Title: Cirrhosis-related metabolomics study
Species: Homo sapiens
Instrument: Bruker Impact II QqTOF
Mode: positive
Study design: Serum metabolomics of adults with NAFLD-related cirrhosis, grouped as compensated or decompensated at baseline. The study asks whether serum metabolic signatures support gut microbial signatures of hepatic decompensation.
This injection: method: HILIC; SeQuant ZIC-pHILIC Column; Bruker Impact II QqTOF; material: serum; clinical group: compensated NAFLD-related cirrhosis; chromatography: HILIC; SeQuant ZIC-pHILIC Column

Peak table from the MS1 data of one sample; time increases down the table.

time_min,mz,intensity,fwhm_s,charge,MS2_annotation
6.08,299.139,5.3e3,24,1,
6.18,114.055,3.0e3,24,-,
6.21,132.065,5.3e3,18,-,C5H10NO3+
6.43,675.545,3.4e3,97,-,SM 32:1;O2; C37H75N2O6P [M+H]+
6.48,163.060,7.9e3,12,-,
6.48,120.065,7.1e3,29,1,
6.48,759.573,6.5e3,102,-,
6.48,209.102,4.0e3,15,-,
6.48,226.128,3.1e3,15,-,
6.48,145.049,3.0e3,12,-,
6.52,784.583,3.6e3,105,1,
6.62,643.381,6.2e3,16,1,C32H55N2O11+
6.62,365.192,3.6e3,17,1,C15H29N2O8+
6.67,240.101,3.8e3,14,-,
6.85,186.112,1.1e4,14,1,C9H16NO3+
6.85,128.070,7.4e3,14,-,
6.89,181.053,8.5e3,12,-,
6.89,162.058,4.2e3,20,-,
6.99,114.055,3.7e3,14,-,
7.00,113.035,6.0e3,8,-,
7.00,389.163,2.8e3,42,1,
7.09,137.046,1.3e5,11,1,
7.18,121.072,1.6e4,11,-,
7.23,493.281,7.0e3,12,1,
7.32,188.070,9.3e3,24,1,C11H10NO2+
7.32,153.040,3.9e3,13,-,
7.35,247.144,3.7e4,24,1,C14H19N2O2+
7.35,169.049,3.5e3,16,-,
7.35,146.117,2.9e3,16,-,
7.59,142.086,8.0e3,12,-,
7.69,130.050,1.1e5,19,1,C5H8NO3+
7.69,137.046,1.3e4,13,-,
7.69,84.044,7.9e3,19,-,
7.69,178.086,7.8e3,13,1,
7.69,152.031,5.3e3,16,-,
7.69,259.092,3.8e3,13,-,C10H15N2O6+
7.74,158.117,4.2e4,19,1,
7.74,148.043,4.7e3,22,-,
7.81,132.102,3.3e3,22,-,C6H14NO2+
7.91,328.139,2.9e3,27,-,
7.97,864.408,6.5e3,14,1,
8.01,144.102,4.3e4,13,1,
8.01,130.086,1.5e4,10,1,
8.05,187.071,2.9e3,12,-,
8.14,235.165,2.0e5,11,1,C10H23N2O4+
8.14,182.102,1.2e4,11,1,
8.14,469.323,9.1e3,9,1,
8.14,586.402,3.5e3,9,-,
8.14,132.102,3.3e3,14,-,
8.16,118.086,1.6e6,17,1,
8.16,352.244,1.7e4,11,-,
8.28,348.128,6.8e3,15,1,
8.28,137.059,6.0e3,17,-,
8.28,245.076,3.9e3,12,-,
8.33,130.086,2.7e5,15,1,C6H12NO2+
8.33,84.081,2.3e4,15,1,
8.38,317.207,5.3e3,16,1,C15H29N2O5+
8.54,261.144,5.9e3,13,1,gamma-Glutamylleucine; C11H20N2O5 [M+H]+
8.59,295.128,3.8e3,16,1,
8.64,138.055,1.0e4,11,-,C7H8NO2+
8.68,148.097,1.4e4,15,1,C6H14NO3+
8.68,102.091,3.2e3,15,-,
8.69,153.076,3.4e3,12,-,
8.74,104.071,4.1e4,9,1,
8.83,168.069,3.4e3,36,-,
8.88,331.165,6.1e3,11,-,C18H23N2O4+
8.93,166.086,1.4e6,15,1,
8.93,120.081,7.1e5,15,1,C8H10N+
8.93,149.059,3.1e4,15,1,
8.93,103.054,1.8e4,15,1,
8.93,131.049,1.4e4,15,1,
8.93,107.049,5.6e3,12,-,
8.93,229.155,4.8e3,18,-,
8.93,148.075,2.6e3,15,-,
9.04,116.071,2.1e6,15,1,C5H10NO2+
9.04,70.065,1.7e5,15,1,
9.04,212.095,7.0e4,30,1,C7H18NO4S+
9.04,231.134,2.8e4,12,1,C10H19N2O4+
9.04,327.158,1.5e4,15,1,
9.04,138.052,1.1e4,12,-,
9.04,921.432,3.2e3,18,-,
9.08,813.848,1.1e4,12,2,
9.13,707.298,2.9e3,15,2,
9.18,148.096,9.7e3,12,-,
9.18,698.786,3.2e3,15,2,
9.24,150.058,6.5e5,15,1,
9.24,133.031,1.6e5,15,1,
9.24,104.053,1.1e5,15,1,
9.24,102.055,1.2e4,15,-,
9.24,838.858,3.8e3,18,2,
9.24,829.881,2.8e3,18,2,
9.29,130.086,6.2e4,12,1,
9.29,119.016,1.3e4,12,-,
9.29,759.827,1.1e4,15,2,
9.29,760.582,1.1e4,45,1,
9.29,281.113,8.0e3,15,-,
9.29,136.042,4.0e3,12,-,
9.29,768.802,3.5e3,12,2,
9.34,758.569,2.1e4,45,1,PC 34:2; C42H80NO8P [M+H]+
9.34,189.123,2.0e4,12,-,
